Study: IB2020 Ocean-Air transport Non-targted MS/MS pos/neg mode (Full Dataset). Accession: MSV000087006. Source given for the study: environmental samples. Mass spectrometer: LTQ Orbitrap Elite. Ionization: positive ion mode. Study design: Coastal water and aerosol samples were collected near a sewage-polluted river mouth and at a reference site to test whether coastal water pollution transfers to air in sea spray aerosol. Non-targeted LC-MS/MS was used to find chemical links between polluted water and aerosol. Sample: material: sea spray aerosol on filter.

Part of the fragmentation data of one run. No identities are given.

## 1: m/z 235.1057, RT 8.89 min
#mz intensity
235.106 1.000
151.039 0.462
111.053 0.169

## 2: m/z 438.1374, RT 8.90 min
#mz intensity
415.122 1.000
433.133 0.665
410.116 0.275
434.132 0.235
416.123 0.204
438.138 0.183
397.110 0.087
336.162 0.077
392.105 0.069
335.170 0.053
411.118 0.049

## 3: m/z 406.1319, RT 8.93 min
#mz intensity
214.929 1.000
134.972 0.838
232.939 0.294
240.091 0.232
116.961 0.216
238.076 0.167
157.988 0.131
237.944 0.125
378.110 0.096
152.983 0.088
262.133 0.067
360.099 0.054
111.956 0.045
212.096 0.035
281.117 0.033

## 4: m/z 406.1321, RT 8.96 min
#mz intensity
214.929 1.000
134.972 0.987
232.939 0.345
362.207 0.330
240.092 0.232
157.988 0.181
116.962 0.178
262.135 0.158
238.076 0.156
378.110 0.142
237.945 0.125
152.983 0.120
236.203 0.106
369.342 0.066
388.222 0.054
281.118 0.050
196.918 0.049
367.140 0.048
326.800 0.047
359.239 0.046
126.054 0.043
74.076 0.042

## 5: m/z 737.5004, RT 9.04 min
#mz intensity
737.500 1.000

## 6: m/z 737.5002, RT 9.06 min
#mz intensity
737.500 1.000

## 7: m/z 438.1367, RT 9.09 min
#mz intensity
410.116 1.000
433.133 0.269
415.122 0.242
392.105 0.147
205.041 0.097
275.120 0.087
354.071 0.063
438.133 0.061
219.059 0.057
299.014 0.056
298.007 0.054
344.048 0.051
368.067 0.034
356.086 0.030

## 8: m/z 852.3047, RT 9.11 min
#mz intensity
124.039 1.000
106.028 0.187
620.216 0.166
478.184 0.164
556.191 0.147
460.170 0.122
345.148 0.121
496.196 0.105
305.117 0.104
528.199 0.093
451.172 0.091
680.224 0.089
433.165 0.087
337.141 0.085
538.180 0.074
331.133 0.071
602.195 0.070
448.176 0.070
309.150 0.069
327.157 0.069
662.217 0.068
506.176 0.068

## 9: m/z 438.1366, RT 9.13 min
#mz intensity
410.116 1.000
433.132 0.271
415.121 0.238
392.104 0.145
275.120 0.085
354.068 0.072
205.041 0.071
438.132 0.069
299.014 0.064
219.058 0.062
298.007 0.050
382.085 0.035
344.047 0.034
368.067 0.030

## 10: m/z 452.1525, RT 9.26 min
#mz intensity
447.148 1.000
429.137 0.933
424.132 0.604
452.153 0.172
406.120 0.100
411.126 0.089
289.136 0.066
349.185 0.049
368.083 0.048
233.074 0.035
215.124 0.031
341.060 0.031

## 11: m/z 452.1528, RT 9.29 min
#mz intensity
424.132 1.000
447.148 0.732
429.137 0.714
406.120 0.148
289.136 0.130
452.155 0.111
368.085 0.108
411.126 0.085
341.061 0.076
327.046 0.061
247.089 0.052
233.073 0.043
355.078 0.043

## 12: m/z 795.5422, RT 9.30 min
#mz intensity
795.542 1.000

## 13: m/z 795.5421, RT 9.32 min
#mz intensity
795.543 1.000

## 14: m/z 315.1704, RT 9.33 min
#mz intensity
170.085 1.000
315.170 0.896
154.108 0.514
114.961 0.063
186.165 0.050
153.102 0.048
187.111 0.036

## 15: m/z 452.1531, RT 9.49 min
#mz intensity
424.131 1.000
447.148 0.287
429.137 0.262
406.120 0.113
289.137 0.097
219.056 0.096
368.083 0.063
233.073 0.060
396.099 0.047
312.020 0.047
313.027 0.039
358.062 0.038
382.081 0.032
452.147 0.032

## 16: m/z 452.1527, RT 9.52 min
#mz intensity
424.132 1.000
447.148 0.285
429.137 0.245
406.121 0.147
289.135 0.099
219.057 0.083
368.085 0.074
313.030 0.059
233.074 0.059
312.023 0.050
358.063 0.040
452.158 0.037
411.124 0.037
382.084 0.035
396.099 0.035

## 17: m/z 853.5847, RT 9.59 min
#mz intensity
853.584 1.000
853.722 0.042
853.788 0.038

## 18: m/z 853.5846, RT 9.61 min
#mz intensity
853.584 1.000

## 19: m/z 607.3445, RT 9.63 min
#mz intensity
607.338 1.000
291.155 0.035
275.162 0.030
419.239 0.029
207.098 0.028
479.292 0.025
435.232 0.025
309.168 0.024
151.074 0.022
195.099 0.021
251.124 0.021
356.674 0.020
293.168 0.020
229.141 0.019
277.141 0.018
211.094 0.015
267.119 0.015
302.231 0.014
144.110 0.013
583.181 0.013
195.063 0.013
114.125 0.013

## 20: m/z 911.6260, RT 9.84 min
#mz intensity
911.625 1.000
911.850 0.035

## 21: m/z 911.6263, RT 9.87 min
#mz intensity
911.626 1.000

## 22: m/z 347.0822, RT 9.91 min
#mz intensity
347.082 1.000
123.080 0.050
329.246 0.050
217.121 0.044
287.165 0.041
109.101 0.040
95.085 0.033
105.033 0.032
135.116 0.028
329.283 0.026
185.095 0.025
121.101 0.025
123.116 0.024
107.085 0.023
231.101 0.022
329.210 0.021
149.132 0.019
163.111 0.019
149.023 0.019
137.131 0.019
147.117 0.018
69.070 0.018

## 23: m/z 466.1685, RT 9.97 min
#mz intensity
438.147 1.000
461.164 0.885
443.153 0.722
466.171 0.180
420.136 0.132
303.152 0.114
261.106 0.103
247.088 0.088
425.140 0.082
382.101 0.071
341.061 0.062
302.144 0.041
355.079 0.030

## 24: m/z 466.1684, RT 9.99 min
#mz intensity
438.147 1.000
461.163 0.729
443.152 0.620
420.136 0.140
466.172 0.123
303.151 0.119
247.089 0.087
382.101 0.086
261.106 0.078
425.141 0.063
341.061 0.060
181.049 0.047

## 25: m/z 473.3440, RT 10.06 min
#mz intensity
473.343 1.000
473.286 0.118
472.325 0.006

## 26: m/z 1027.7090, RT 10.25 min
#mz intensity
1027.708 1.000
85.893 0.016

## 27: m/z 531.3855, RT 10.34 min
#mz intensity
531.385 1.000
411.308 0.007

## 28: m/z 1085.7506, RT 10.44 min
#mz intensity
1085.749 1.000
175.849 0.028
877.468 0.026
433.960 0.026
321.336 0.025
217.267 0.024
891.453 0.024
76.036 0.024
100.871 0.023
123.879 0.023
281.097 0.023
734.916 0.023
316.260 0.023
1008.912 0.023
461.862 0.022
357.915 0.022
79.023 0.022
267.010 0.022
171.010 0.022
82.031 0.022
63.966 0.020

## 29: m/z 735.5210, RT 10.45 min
#mz intensity
735.521 1.000

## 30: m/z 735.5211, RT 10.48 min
#mz intensity
735.521 1.000
735.632 0.036
735.684 0.031

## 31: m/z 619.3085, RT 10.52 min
#mz intensity
619.308 1.000
499.359 0.036
500.361 0.009
539.349 0.007

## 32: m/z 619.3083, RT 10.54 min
#mz intensity
619.308 1.000
499.359 0.035
307.150 0.009
310.310 0.006
83.980 0.005
55.919 0.005
109.015 0.005
230.255 0.005
570.667 0.005
79.022 0.005
531.531 0.005
103.122 0.005
291.158 0.005

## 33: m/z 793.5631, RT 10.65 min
#mz intensity
793.562 1.000
793.745 0.035
793.688 0.031

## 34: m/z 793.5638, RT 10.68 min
#mz intensity
793.563 1.000
792.562 0.030

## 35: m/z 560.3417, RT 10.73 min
#mz intensity
261.147 1.000

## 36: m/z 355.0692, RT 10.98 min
#mz intensity
91.057 1.000
285.009 0.738
355.071 0.696
303.020 0.484
286.988 0.314
268.978 0.308
114.073 0.170
73.046 0.078
109.100 0.066
109.067 0.050
304.998 0.039
83.085 0.039
95.085 0.035
339.037 0.033

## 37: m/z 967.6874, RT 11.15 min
#mz intensity
967.687 1.000
638.551 0.014
837.692 0.011
857.935 0.010
122.833 0.010
125.831 0.010
161.969 0.009
573.015 0.009
112.015 0.009
179.869 0.009
142.890 0.009
285.176 0.009
800.403 0.009
125.924 0.008
395.310 0.008

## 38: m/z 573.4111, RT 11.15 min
#mz intensity
573.410 1.000
485.427 0.005

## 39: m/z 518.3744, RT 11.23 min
#mz intensity
517.371 1.000
518.378 0.579
517.450 0.110
518.460 0.065

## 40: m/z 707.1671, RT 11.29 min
#mz intensity
707.167 1.000
219.159 0.034
500.680 0.033
61.037 0.033
230.979 0.033
678.166 0.032
456.879 0.032
661.649 0.031
208.919 0.031
189.965 0.030
80.894 0.030
357.324 0.029
115.986 0.029
348.410 0.028
547.770 0.028
340.931 0.028
72.106 0.027
373.374 0.027
97.047 0.025

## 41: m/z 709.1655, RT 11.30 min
#mz intensity
709.166 1.000
552.328 0.101
496.267 0.083
608.388 0.074
509.480 0.051
345.240 0.046
555.971 0.044
452.916 0.041
149.990 0.038
630.866 0.038
440.013 0.038
353.266 0.038
495.265 0.038
376.198 0.036
644.412 0.036
544.081 0.035
457.071 0.035
249.929 0.034
507.772 0.034
145.919 0.034
138.934 0.033
269.886 0.033

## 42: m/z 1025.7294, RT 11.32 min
#mz intensity
1025.729 1.000
802.525 0.022
136.928 0.015
267.072 0.014
387.921 0.013
355.265 0.013
95.055 0.013
212.022 0.012
194.077 0.012
93.970 0.012

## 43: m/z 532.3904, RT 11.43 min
#mz intensity
375.207 1.000
431.270 0.811
487.332 0.242
319.145 0.036

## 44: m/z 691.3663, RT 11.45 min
#mz intensity
691.365 1.000
571.408 0.059
269.136 0.034
223.093 0.021
502.751 0.019
367.991 0.019
209.077 0.017
640.034 0.017
664.312 0.017
290.241 0.017
319.826 0.017
182.861 0.017
154.082 0.016
469.764 0.016
247.999 0.016
86.092 0.016
247.232 0.016
145.120 0.016

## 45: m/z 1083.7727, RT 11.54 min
#mz intensity
1083.771 1.000
161.966 0.053
398.120 0.039
336.694 0.038
554.482 0.037
127.880 0.036
105.029 0.035
950.445 0.035
73.013 0.034
720.832 0.034
909.640 0.034
257.240 0.034
366.876 0.033
619.696 0.033
237.902 0.033
657.192 0.032
683.961 0.032
418.489 0.031
121.975 0.031
694.046 0.031
327.813 0.030
50.018 0.028

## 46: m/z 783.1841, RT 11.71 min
#mz intensity
783.184 1.000
668.955 0.018
140.940 0.018
71.098 0.017
566.538 0.017
384.901 0.017
155.818 0.016
69.053 0.016
63.076 0.016

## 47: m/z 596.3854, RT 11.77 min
#mz intensity
439.202 1.000
495.264 0.356
383.139 0.139
551.327 0.039

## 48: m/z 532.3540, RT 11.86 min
#mz intensity
375.171 1.000
431.233 0.468
487.294 0.141
319.109 0.068
208.149 0.038
494.973 0.036
309.300 0.034
54.905 0.032
67.988 0.032
191.998 0.032
393.182 0.031
110.927 0.031
135.035 0.030

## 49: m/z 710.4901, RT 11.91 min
#mz intensity
591.358 1.000
647.420 0.854
535.296 0.759
497.243 0.394
553.305 0.390
479.233 0.265
276.268 0.153
495.264 0.099
609.369 0.081
439.198 0.042

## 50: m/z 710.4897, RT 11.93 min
#mz intensity
591.358 1.000
647.421 0.871
535.296 0.715
497.243 0.402
553.306 0.395
479.233 0.260
276.268 0.137
609.369 0.099
495.265 0.098
227.201 0.078
551.324 0.047
439.203 0.043
95.086 0.043
423.171 0.036

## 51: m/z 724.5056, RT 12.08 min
#mz intensity
605.374 1.000
549.311 0.856
661.436 0.435
493.250 0.179
495.267 0.121
551.329 0.110
567.320 0.042
607.386 0.038
679.439 0.033

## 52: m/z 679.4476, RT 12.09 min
#mz intensity
549.311 1.000
605.373 0.435
493.249 0.374
495.264 0.172
661.437 0.083
551.325 0.061
511.260 0.057
439.201 0.050

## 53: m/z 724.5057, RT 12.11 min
#mz intensity
567.322 1.000
511.260 0.874
623.384 0.399
495.265 0.328
551.327 0.181
439.202 0.098
455.196 0.059
585.331 0.056
549.309 0.055
529.271 0.054
605.376 0.053
493.249 0.053
679.447 0.050
661.436 0.033
607.387 0.031

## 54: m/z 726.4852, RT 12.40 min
#mz intensity
647.420 1.000
591.358 0.714
535.293 0.287
119.085 0.150
560.853 0.053
134.065 0.052
419.057 0.052
533.845 0.052
647.339 0.049
391.718 0.049
428.691 0.047
338.208 0.047
514.291 0.046
205.257 0.045
357.958 0.044
87.869 0.044
225.906 0.044
390.674 0.043
430.754 0.043
466.515 0.041
62.938 0.041
104.126 0.040

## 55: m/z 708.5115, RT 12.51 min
#mz intensity
495.265 1.000
551.327 0.842
607.389 0.224
439.204 0.130
276.288 0.054
141.842 0.044
227.201 0.041
329.994 0.037
477.277 0.037
206.839 0.035
173.960 0.034
615.109 0.033
129.920 0.032
66.005 0.031

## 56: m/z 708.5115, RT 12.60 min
#mz intensity
551.327 1.000
495.265 0.999
607.389 0.320
439.199 0.117
663.438 0.064
299.280 0.044
501.222 0.044
214.235 0.042
489.116 0.042
123.898 0.042
126.829 0.040
615.625 0.039
608.704 0.038
218.251 0.038
654.007 0.038
494.047 0.038
231.051 0.037
140.879 0.037
391.268 0.037
73.934 0.036
488.847 0.036
93.957 0.036

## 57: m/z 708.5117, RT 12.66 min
#mz intensity
551.327 1.000
495.265 0.931
607.389 0.313
439.202 0.061
547.445 0.048
121.941 0.045
154.019 0.042
135.103 0.042
146.064 0.041
627.294 0.040
50.025 0.040
54.926 0.039
645.943 0.038
394.290 0.038
145.956 0.038
77.944 0.037
88.963 0.037
243.135 0.036
77.879 0.036
463.198 0.035

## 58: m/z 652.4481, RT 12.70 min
#mz intensity
495.265 1.000
551.327 0.431
439.202 0.121
607.387 0.057

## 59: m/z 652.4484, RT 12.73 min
#mz intensity
495.265 1.000
551.327 0.466
439.203 0.146
607.383 0.073
74.014 0.031
433.779 0.031

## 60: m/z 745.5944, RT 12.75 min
#mz intensity
489.354 1.000
745.599 0.803
195.099 0.651
467.372 0.309
551.502 0.234
573.481 0.171
109.101 0.125
461.322 0.124
173.117 0.119
424.364 0.107
227.285 0.076
637.179 0.073
76.944 0.072
584.890 0.072
729.817 0.072
314.344 0.072
657.608 0.069
182.813 0.069
378.112 0.069
721.446 0.067
214.881 0.065
392.391 0.064

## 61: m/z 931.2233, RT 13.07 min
#mz intensity
931.222 1.000
929.651 0.024
929.212 0.020
106.101 0.014
81.996 0.013
438.774 0.013
351.680 0.013
284.353 0.012
260.838 0.012
515.546 0.012
842.817 0.012
93.077 0.011
51.008 0.010
50.898 0.010

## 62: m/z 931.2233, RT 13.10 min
#mz intensity
931.221 1.000
138.028 0.055
97.968 0.042
377.350 0.041
244.194 0.040
193.927 0.038
127.122 0.036
425.212 0.035
80.873 0.035
270.094 0.034
616.573 0.034
142.969 0.033
211.966 0.033
860.762 0.033
278.273 0.033
253.984 0.033
184.130 0.032
88.083 0.031
171.153 0.031

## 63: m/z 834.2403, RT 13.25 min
#mz intensity
299.061 1.000
239.094 0.880
355.069 0.797
167.055 0.556
357.067 0.503
359.028 0.451
356.070 0.401
300.062 0.398
301.059 0.393
361.025 0.322
240.094 0.249
91.057 0.248
225.043 0.227
241.092 0.227
149.045 0.194
360.027 0.194
373.079 0.177
285.009 0.165
221.084 0.154
303.019 0.134
375.078 0.133
344.975 0.128
